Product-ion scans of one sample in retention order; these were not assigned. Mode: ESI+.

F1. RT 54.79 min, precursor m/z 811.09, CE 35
(794.10,0.06) (793.09,0.06) (788.56,0.11) (787.79,0.09) (737.69,0.27) (736.61,1.00) (727.76,0.04) (723.11,0.08) (722.29,0.04) (680.52,0.35) (679.78,0.26) (666.94,0.03) (666.04,0.08) (438.06,0.04)

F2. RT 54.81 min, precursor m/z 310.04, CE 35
(283.02,0.11) (282.05,1.00) (281.29,0.20) (280.09,0.15) (267.99,0.58) (267.22,0.11) (247.11,0.16) (246.09,0.69) (245.14,0.28) (244.12,0.50) (209.16,0.12) (204.11,0.23) (202.10,0.19) (177.09,0.08)

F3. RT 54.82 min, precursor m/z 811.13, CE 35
(801.64,0.05) (794.04,0.05) (793.21,0.07) (789.14,0.04) (788.16,0.13) (737.55,0.21) (736.55,1.00) (722.65,0.12) (681.12,0.08) (680.02,0.37) (671.62,0.03) (666.00,0.08) (437.93,0.04) (308.21,0.03)

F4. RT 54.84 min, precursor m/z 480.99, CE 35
(457.38,0.16) (455.65,0.05) (441.00,0.13) (440.07,1.00) (439.34,0.19) (438.13,0.44)

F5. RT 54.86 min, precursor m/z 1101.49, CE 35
(1084.66,0.09) (1083.51,0.18) (1044.31,0.08) (1043.32,0.32) (892.44,0.12) (891.65,0.06) (666.36,0.25) (665.31,1.00) (648.30,0.07) (647.27,0.18) (607.30,0.11) (486.26,0.08) (485.32,0.11) (339.13,0.07)

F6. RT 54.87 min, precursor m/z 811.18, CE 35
(801.73,0.06) (793.57,0.07) (789.08,0.03) (788.13,0.16) (737.52,0.18) (736.61,1.00) (727.71,0.03) (723.49,0.03) (722.61,0.13) (681.09,0.09) (680.10,0.46) (667.04,0.02) (666.08,0.11) (438.04,0.06)

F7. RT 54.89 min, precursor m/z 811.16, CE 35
(801.71,0.11) (794.05,0.08) (793.20,0.10) (788.64,0.13) (787.93,0.19) (737.09,1.00) (736.32,0.85) (722.60,0.21) (680.69,0.39) (679.84,0.42) (667.00,0.07) (665.99,0.15) (437.95,0.11) (308.31,0.06)

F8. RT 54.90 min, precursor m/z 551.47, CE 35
(542.36,0.07) (495.51,0.08) (494.81,0.19) (486.34,0.04) (446.59,0.04) (438.43,0.17) (437.75,0.05) (389.92,0.04) (325.30,0.16) (324.22,1.00) (243.15,0.05) (211.15,0.07) (210.16,0.07) (185.19,0.04)

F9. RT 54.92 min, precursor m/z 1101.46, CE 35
(1084.68,0.09) (1083.46,0.19) (1044.38,0.13) (1043.40,0.32) (892.36,0.09) (834.44,0.07) (666.26,0.31) (665.27,1.00) (648.40,0.09) (647.39,0.23) (607.32,0.11) (514.23,0.06) (486.31,0.10) (485.20,0.14)

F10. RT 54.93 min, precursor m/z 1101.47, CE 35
(1084.58,0.07) (1083.51,0.23) (1043.42,0.35) (892.38,0.13) (891.41,0.05) (834.40,0.05) (666.26,0.10) (665.32,1.00) (647.33,0.20) (632.36,0.04) (607.34,0.09) (486.33,0.09) (485.38,0.13) (339.27,0.05)

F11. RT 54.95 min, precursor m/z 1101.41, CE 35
(1084.59,0.10) (1083.55,0.23) (1044.56,0.08) (1043.41,0.36) (988.40,0.05) (892.30,0.12) (666.34,0.28) (665.26,1.00) (648.47,0.05) (647.28,0.21) (607.29,0.12) (504.27,0.07) (486.21,0.09) (485.24,0.11)

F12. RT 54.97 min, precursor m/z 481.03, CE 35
(457.51,0.16) (456.62,0.03) (455.59,0.04) (440.98,0.17) (440.00,1.00) (439.22,0.19) (438.00,0.22)

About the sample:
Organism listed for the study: Lotus japonicus
Acquired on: LTQ-FT (Thermo Fisher Scientific)
Sample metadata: tissue: stem; organism: Lotus japonicus; ecotype: MG-20
Data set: Metabolic profiling of flavonoids in Lotus japonicus
